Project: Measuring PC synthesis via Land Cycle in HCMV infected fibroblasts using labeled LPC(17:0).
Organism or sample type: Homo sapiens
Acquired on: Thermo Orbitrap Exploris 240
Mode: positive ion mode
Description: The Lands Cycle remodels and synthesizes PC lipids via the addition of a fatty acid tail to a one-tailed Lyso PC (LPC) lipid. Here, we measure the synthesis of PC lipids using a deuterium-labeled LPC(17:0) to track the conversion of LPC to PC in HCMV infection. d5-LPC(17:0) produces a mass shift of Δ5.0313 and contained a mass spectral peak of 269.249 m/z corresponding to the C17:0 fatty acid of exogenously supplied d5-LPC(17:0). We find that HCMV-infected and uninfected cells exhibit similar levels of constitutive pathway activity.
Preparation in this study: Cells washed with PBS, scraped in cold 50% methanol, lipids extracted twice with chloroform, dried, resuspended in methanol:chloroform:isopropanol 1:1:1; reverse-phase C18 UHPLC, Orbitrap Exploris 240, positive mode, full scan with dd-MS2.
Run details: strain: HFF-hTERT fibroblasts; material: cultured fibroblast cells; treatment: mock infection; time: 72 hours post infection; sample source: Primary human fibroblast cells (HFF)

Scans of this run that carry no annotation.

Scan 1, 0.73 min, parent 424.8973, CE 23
strong (>30%): 414.799 103.079 51.015 138.123 377.263

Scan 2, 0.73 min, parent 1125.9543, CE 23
strong (>30%): 671.631 409.488 171.144 433.887 190.008

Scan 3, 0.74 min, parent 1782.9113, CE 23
strong (>30%): 717.308 284.460 167.061

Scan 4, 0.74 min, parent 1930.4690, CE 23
strong (>30%): 370.136 453.960 1654.167 269.892 900.429 176.545 459.731 365.874 189.291 265.817

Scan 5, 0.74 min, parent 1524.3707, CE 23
strong (>30%): 837.702 1240.513 774.607 1490.834 1314.558 179.619 189.803 253.830

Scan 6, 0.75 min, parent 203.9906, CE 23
strong (>30%): 203.991
medium (5-30%): 144.119 55.936 174.058 122.931 100.096 99.047 115.933

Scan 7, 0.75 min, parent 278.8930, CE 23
strong (>30%): 174.848 201.042 159.814

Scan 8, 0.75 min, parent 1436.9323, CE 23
strong (>30%): 202.089 163.802 704.802 1014.130 644.234 1225.839

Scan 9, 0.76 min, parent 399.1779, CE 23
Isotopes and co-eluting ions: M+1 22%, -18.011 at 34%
strong (>30%): 399.178
weak (<5%): 394.786 316.981 55.929 192.845 131.071 60.017 223.755 310.012 287.907

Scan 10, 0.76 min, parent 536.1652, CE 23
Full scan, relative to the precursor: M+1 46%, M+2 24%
strong (>30%): 299.062 415.037 202.066 281.051
medium (5-30%): 503.105 128.882 482.293

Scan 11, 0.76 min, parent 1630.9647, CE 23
strong (>30%): 586.839 338.692 1295.589 608.779 362.631

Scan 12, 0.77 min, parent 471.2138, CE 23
strong (>30%): 471.214
medium (5-30%): 55.897 114.847 110.034 104.938 244.294

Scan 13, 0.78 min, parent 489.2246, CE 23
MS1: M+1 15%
strong (>30%): 489.225
medium (5-30%): 64.004 195.966 307.733 352.806

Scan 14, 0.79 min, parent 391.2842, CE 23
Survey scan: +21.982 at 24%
strong (>30%): 202.066 126.840 221.258 84.970 137.873 226.057 165.804 58.064

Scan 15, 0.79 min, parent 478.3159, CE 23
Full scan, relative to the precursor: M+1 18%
strong (>30%): 184.662 109.084 108.397 286.153 96.453 108.827 301.544 296.582 234.594

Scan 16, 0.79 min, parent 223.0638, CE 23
strong (>30%): 223.064
medium (5-30%): 73.921 91.051 190.139

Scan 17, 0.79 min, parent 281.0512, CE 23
strong (>30%): 281.051
medium (5-30%): 113.067 248.907 264.992

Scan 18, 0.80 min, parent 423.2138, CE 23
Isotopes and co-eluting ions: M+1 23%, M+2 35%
strong (>30%): 423.214
medium (5-30%): 103.213 186.732 262.063 128.693 68.544 54.764 97.716 116.651 315.861 64.673

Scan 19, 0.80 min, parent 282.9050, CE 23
strong (>30%): 94.023 66.024 90.927 220.978 72.010 92.948 172.179

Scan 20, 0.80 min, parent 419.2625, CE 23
strong (>30%): 88.978 74.891 76.920 272.930 69.101 55.970

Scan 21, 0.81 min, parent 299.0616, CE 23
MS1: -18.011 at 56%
strong (>30%): 82.962 265.921 57.010 238.289

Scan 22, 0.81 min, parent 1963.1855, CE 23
strong (>30%): 518.826 1320.545 1584.050 336.049 486.344 498.753 232.211 199.956

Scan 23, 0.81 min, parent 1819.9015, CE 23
strong (>30%): 1336.110 1291.302 279.321 679.431 384.356 198.892 233.886

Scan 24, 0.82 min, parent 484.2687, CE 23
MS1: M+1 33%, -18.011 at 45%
strong (>30%): 65.502 298.278 352.986 98.601 71.566 55.253 70.376

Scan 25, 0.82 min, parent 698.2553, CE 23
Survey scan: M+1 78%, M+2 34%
strong (>30%): 392.428 466.768 289.747 254.950 440.529 156.834

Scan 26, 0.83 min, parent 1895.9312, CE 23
strong (>30%): 1563.968 1811.747 1582.867 1478.927 1549.907 1169.780 1089.627 568.908 225.476 547.063 552.723 178.916 278.942 154.172

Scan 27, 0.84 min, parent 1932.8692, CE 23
strong (>30%): 782.723 813.811 705.647 1806.987 1433.820 280.371 1398.699 1463.311 1782.025 353.405

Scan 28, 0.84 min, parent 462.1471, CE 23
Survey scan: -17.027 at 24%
strong (>30%): 79.080 339.051 186.893 66.969 78.103 298.047 289.918 66.027

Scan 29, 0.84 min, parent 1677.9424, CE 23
strong (>30%): 956.292 162.889 310.915 372.522 704.427

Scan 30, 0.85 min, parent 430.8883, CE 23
strong (>30%): 361.027 202.066 343.018 359.027 400.034 234.113 360.030 385.872 185.033 86.934 124.956

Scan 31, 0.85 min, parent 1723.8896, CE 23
strong (>30%): 1324.421 165.472 635.048 675.228 1103.629 153.463 204.254 529.312 167.330 255.225 414.699 163.862 171.344

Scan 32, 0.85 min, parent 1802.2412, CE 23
strong (>30%): 202.089 471.198 1068.672 697.975 315.588 279.801 461.567 1594.925 423.794 649.687 484.847 212.956 264.054 207.019

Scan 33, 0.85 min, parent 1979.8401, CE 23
strong (>30%): 1824.021 423.747 314.265 327.282 171.639 223.745 267.669

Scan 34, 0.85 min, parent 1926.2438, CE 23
strong (>30%): 397.493 168.888 1017.317 154.904 746.130 195.029

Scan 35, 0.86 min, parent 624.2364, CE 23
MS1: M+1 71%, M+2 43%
strong (>30%): 295.104 221.084 239.096 382.684 377.222 323.166 243.197 212.880

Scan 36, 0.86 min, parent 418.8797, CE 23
strong (>30%): 202.066 334.355 390.941 167.880 57.016 94.043 73.997

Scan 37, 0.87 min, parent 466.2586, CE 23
strong (>30%): 382.997 256.767 161.207 378.705 262.331 342.369 407.056

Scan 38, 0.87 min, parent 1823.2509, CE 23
strong (>30%): 354.495 1045.457 384.953 185.526 474.579 242.308

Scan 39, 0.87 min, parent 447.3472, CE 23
strong (>30%): 356.812 240.969 278.985 163.036 75.955 83.869

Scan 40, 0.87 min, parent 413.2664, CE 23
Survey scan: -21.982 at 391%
strong (>30%): 413.265
medium (5-30%): 55.890 196.016 105.938 94.026 211.032

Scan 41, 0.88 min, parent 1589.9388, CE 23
strong (>30%): 815.225 1361.985 512.250 261.028 1177.896 676.985 158.143

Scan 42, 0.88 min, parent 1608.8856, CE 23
strong (>30%): 202.089 324.141 559.161 1145.786 576.336 1178.943

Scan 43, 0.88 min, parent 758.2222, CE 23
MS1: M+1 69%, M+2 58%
strong (>30%): 299.062 429.089 503.107 415.037 281.050
medium (5-30%): 359.029 355.070 239.095 225.043 221.085 341.019 167.055 295.104 202.089 299.082 149.045 758.227
weak (<5%): 210.231 554.914 616.580 504.111 186.926 493.544

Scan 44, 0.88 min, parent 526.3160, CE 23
strong (>30%): 143.596 442.980 59.649 352.384 146.471 107.752 194.229 115.669 120.494 61.096

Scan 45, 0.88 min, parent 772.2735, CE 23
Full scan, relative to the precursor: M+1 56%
strong (>30%): 202.066 107.967 221.084 613.667 195.820 443.327 171.854 123.889 86.969

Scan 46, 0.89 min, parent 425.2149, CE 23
strong (>30%): 425.216 120.137 54.011 233.178 95.862
medium (5-30%): 356.262

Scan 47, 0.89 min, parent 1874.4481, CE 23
strong (>30%): 339.651 207.561 160.396 309.187 179.925 1125.362 372.151 1088.508 545.029

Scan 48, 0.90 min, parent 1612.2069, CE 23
strong (>30%): 564.528 1278.249 637.512 607.887 171.195 189.892 226.231 355.842 190.721 202.424

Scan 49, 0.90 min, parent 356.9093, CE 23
strong (>30%): 202.089 135.842 232.260 230.932

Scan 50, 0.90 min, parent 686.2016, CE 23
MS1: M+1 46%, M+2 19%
strong (>30%): 432.087 431.088 430.090 358.069 359.029 356.072 357.067 362.028 682.588
medium (5-30%): 429.088 355.069 132.900 361.028 112.979 324.357 313.904 514.932 503.215

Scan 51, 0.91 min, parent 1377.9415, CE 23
strong (>30%): 718.887 416.438 732.954 310.553
